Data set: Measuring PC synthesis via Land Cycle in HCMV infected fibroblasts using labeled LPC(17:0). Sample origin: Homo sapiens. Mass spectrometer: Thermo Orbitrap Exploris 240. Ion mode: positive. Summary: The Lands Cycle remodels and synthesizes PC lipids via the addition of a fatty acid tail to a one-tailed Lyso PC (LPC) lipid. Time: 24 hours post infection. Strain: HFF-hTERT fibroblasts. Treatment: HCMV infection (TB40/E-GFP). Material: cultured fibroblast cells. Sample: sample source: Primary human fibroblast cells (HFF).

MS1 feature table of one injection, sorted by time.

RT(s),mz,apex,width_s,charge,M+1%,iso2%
120,218.1539,6.1e4,19,-,-,-
120,461.2106,6.1e4,17,-,-,-
121,558.4210,3.8e5,25,1,27,-
121,413.2170,6.1e4,21,1,31,-
121,310.7593,6.0e4,12,-,-,-
123,445.2369,2.1e5,25,1,26,-
126,343.2954,7.4e4,12,1,24,-
127,385.0918,3.2e5,25,1,21,-
129,402.1184,1.9e5,28,1,25,-
130,249.1825,5.9e5,27,1,17,-
131,304.2998,1.0e5,21,-,-,-
132,616.4628,3.9e5,29,1,41,-
132,208.2060,6.0e4,25,-,-,-
135,407.0738,2.0e5,29,1,24,-
137,638.1866,1.4e5,26,-,-,-
137,621.1600,7.2e4,23,-,-,-
137,322.1800,6.6e4,21,-,-,-
138,214.9176,9.9e4,49,-,-,-
138,272.8761,6.4e4,28,-,-,-
140,657.0744,1.1e5,30,1,41,-
141,367.2380,5.6e5,20,1,23,4
141,578.1372,3.1e5,29,1,20,-
141,643.1419,8.4e4,29,-,-,-
141,234.1619,6.0e4,36,-,-,-
143,674.5044,3.6e5,25,1,33,-
143,615.0898,6.9e4,37,-,-,-
144,556.2751,8.4e4,21,1,31,-
144,307.2478,6.9e4,19,-,-,-
145,340.8636,5.7e4,33,-,-,-
146,661.0863,6.5e4,28,-,-,-
146,209.1172,8.0e4,48,-,-,-
151,484.2541,3.3e5,23,1,25,-
152,732.5464,2.4e5,21,1,32,-
152,223.0636,5.9e4,76,-,-,-
153,277.1797,9.9e4,17,-,-,-
153,299.1616,6.3e4,28,-,-,-
158,830.2284,7.6e4,26,1,47,-
160,282.9049,6.8e4,44,-,-,-
162,390.1701,7.3e4,35,-,-,-
164,516.2434,1.3e5,53,-,-,-
171,200.2009,3.3e5,7,1,18,-
171,790.5880,9.4e4,29,-,-,-
172,237.1849,7.3e4,31,-,-,-
176,277.1797,7.7e4,16,-,-,-
182,796.5410,5.7e4,26,1,47,-
183,332.3311,9.3e4,44,-,-,-
183,345.1849,1.8e5,36,1,26,-
186,357.1471,1.7e5,49,-,-,-
186,361.2221,1.4e5,28,-,-,-
186,708.4890,1.1e5,28,-,-,-
186,565.3533,9.1e4,12,2,56,-
186,609.3794,7.8e4,22,2,76,-
186,259.1539,5.7e4,23,-,-,-
187,383.2041,1.8e5,26,-,-,-
187,752.5149,7.3e4,22,-,-,-
187,543.3402,6.7e4,12,1,21,-
187,301.1409,6.4e4,28,-,-,-
188,664.4630,1.0e5,23,-,-,-
191,587.3665,7.7e4,25,-,-,-
192,200.2009,2.7e5,9,-,-,-
192,620.4367,8.6e4,31,-,-,-
195,399.2507,2.5e5,30,1,20,-
196,576.4106,7.8e4,29,-,-,-
197,542.3242,1.1e5,52,-,-,-
197,371.1627,2.1e5,53,-,-,-
198,532.3844,6.3e4,30,1,28,-
213,500.2772,6.1e4,53,-,-,-
215,791.1574,8.7e4,38,1,57,-
234,786.2020,2.1e5,39,-,-,-
234,441.1885,1.4e5,22,-,-,-
234,362.2253,1.1e5,23,-,-,-
237,361.2220,4.5e5,22,-,-,-
237,502.3373,7.0e4,21,-,-,-
237,810.5563,6.8e4,26,-,-,-
238,217.0342,1.2e5,22,-,-,-
239,330.1627,1.7e5,22,-,-,-
239,494.3241,1.6e5,34,1,32,-
239,462.3061,1.1e5,22,1,31,-
240,213.0757,9.9e4,23,-,-,-
240,787.2055,9.0e4,38,-,-,-
240,679.4815,6.3e4,20,-,-,-
243,259.1539,1.6e5,23,-,-,-
243,404.2360,5.7e5,22,-,-,-
243,722.5043,1.2e5,22,1,48,-
243,570.3188,9.9e4,22,-,-,-
243,766.5301,9.2e4,23,1,46,-
244,284.3311,6.5e4,24,-,-,-
246,490.3373,2.1e5,19,-,-,-
246,273.0968,2.0e5,23,1,18,-
246,678.4780,1.3e5,22,-,-,-
246,269.1382,7.7e4,21,-,-,-
246,427.2207,7.6e4,22,-,-,-
246,405.2390,7.4e4,18,-,-,-
248,634.4521,1.3e5,20,-,-,-
248,546.3999,7.5e4,18,1,39,-
248,570.2565,1.0e5,25,-,-,-
249,568.3395,2.4e5,27,-,-,-
251,978.2439,1.5e5,16,1,60,19
251,590.4261,9.8e4,20,1,50,-
252,983.1992,7.5e4,13,1,61,-
253,522.3188,1.2e5,22,-,-,-
253,569.3431,8.9e4,21,1,27,-
253,546.2566,2.6e5,26,1,31,-
253,361.2737,2.3e5,25,1,30,-
253,385.1784,1.9e5,22,-,-,-
253,209.1171,1.4e5,26,-,-,-
253,566.3214,8.5e4,19,1,43,-
253,1170.2862,8.1e4,17,1,72,-
253,549.2781,8.1e4,18,-,-,-
254,526.2927,5.0e5,25,1,31,6
255,363.1964,6.4e4,25,-,-,-
256,524.2746,5.3e5,25,1,30,5
256,520.3397,8.3e4,28,1,38,-
256,608.2270,5.7e4,22,-,-,-
257,385.2737,1.6e5,26,1,32,-
257,548.2746,2.4e5,25,-,-,-
257,705.4364,1.0e5,9,2,81,-
257,688.5200,6.0e4,15,1,46,-
258,390.1701,6.5e4,16,-,-,-
259,684.4264,6.3e4,7,-,-,-
260,661.9123,1.2e5,10,2,61,-
261,683.4233,1.2e5,11,2,96,-
261,553.2731,6.7e4,17,-,-,-
262,554.2875,2.4e5,17,-,-,-
262,574.2514,1.5e5,17,-,-,-
262,311.1794,1.2e5,17,-,-,-
262,661.4106,1.7e5,9,-,-,-
262,576.2695,9.0e4,18,1,42,-
263,400.3421,2.1e5,16,1,29,-
263,639.3973,2.1e5,9,2,66,-
263,596.3345,1.9e5,16,1,31,-
263,614.4835,1.2e5,24,-,-,-
263,360.3624,1.0e5,18,1,31,-
263,600.4680,9.7e4,16,-,-,-
263,372.1593,8.9e4,19,1,32,-
263,548.3348,7.0e4,12,-,-,-
263,296.2946,6.8e4,19,-,-,-
263,790.5878,6.1e4,19,1,43,-
263,703.5392,6.0e4,7,-,-,-
264,530.2877,4.3e5,17,1,27,6
264,315.1743,3.7e5,15,1,36,-
264,228.2321,2.4e5,20,1,17,-
264,595.3713,2.3e5,8,-,-,-
264,617.3844,2.2e5,9,2,87,-
264,556.4417,1.0e5,13,1,36,-
264,644.4940,7.7e4,16,-,-,-
264,399.3581,6.3e4,17,-,-,-
264,746.5619,6.1e4,26,-,-,-
264,598.2516,6.0e4,16,-,-,-
265,389.2687,1.1e5,17,-,-,-
266,552.2696,2.1e5,17,-,-,-
266,512.4156,1.0e5,13,1,21,-
266,555.2909,7.4e4,17,-,-,-
266,618.3875,6.7e4,9,-,-,-
267,595.8730,1.8e5,8,2,38,-
267,528.3084,2.1e5,19,1,34,-
267,387.2894,9.0e4,17,-,-,-
267,702.5356,8.6e4,21,-,-,-
267,690.4570,5.9e4,12,-,-,-
268,570.3552,1.8e5,19,1,37,-
268,573.3581,1.6e5,8,2,66,-
268,896.4622,1.6e5,7,1,45,-
268,580.3606,1.4e5,15,-,-,-
268,551.3453,1.3e5,7,2,57,-
268,550.2903,1.2e5,17,-,-,-
268,1084.6564,8.6e4,8,1,64,-
268,724.4391,5.9e4,19,1,48,-
269,529.3321,9.9e4,7,2,85,-
269,468.3894,6.0e4,12,-,-,-
270,285.2423,1.0e5,13,-,-,-
270,556.3031,8.0e4,15,-,-,-
271,598.3500,1.1e5,16,-,-,-
271,658.5097,8.2e4,30,-,-,-
271,706.4517,6.5e4,11,1,44,-
271,526.2904,2.3e5,13,-,-,-
272,497.3430,3.7e5,17,1,16,-
272,507.3190,7.0e4,7,-,-,-
273,648.4232,2.8e5,24,1,41,12
273,996.6030,1.6e5,8,1,58,24
273,1040.6294,1.2e5,9,1,56,-
274,594.3764,2.9e5,13,-,-,-
274,952.5769,1.5e5,7,1,57,26
274,570.4573,1.3e5,25,1,38,-
274,518.3216,8.8e4,16,-,-,-
275,426.3577,1.6e5,15,-,-,-
275,325.2348,1.4e5,13,1,26,-
275,482.4050,1.3e5,15,1,26,-
275,642.3421,6.7e4,28,-,-,-
275,365.1933,6.6e4,12,-,-,-
276,546.3553,5.7e5,14,1,33,-
276,524.3346,3.6e5,14,1,27,-
276,358.3679,2.4e5,13,1,26,-
276,438.3789,1.5e5,24,1,23,-
276,609.3952,1.4e5,12,-,-,-
276,336.3260,1.2e5,14,1,28,-
276,363.2893,9.8e4,13,-,-,-
276,271.1061,9.2e4,9,-,-,-
276,394.3527,8.9e4,16,-,-,-
276,480.3083,4.3e5,14,1,25,-
276,504.3083,3.2e5,14,1,29,-
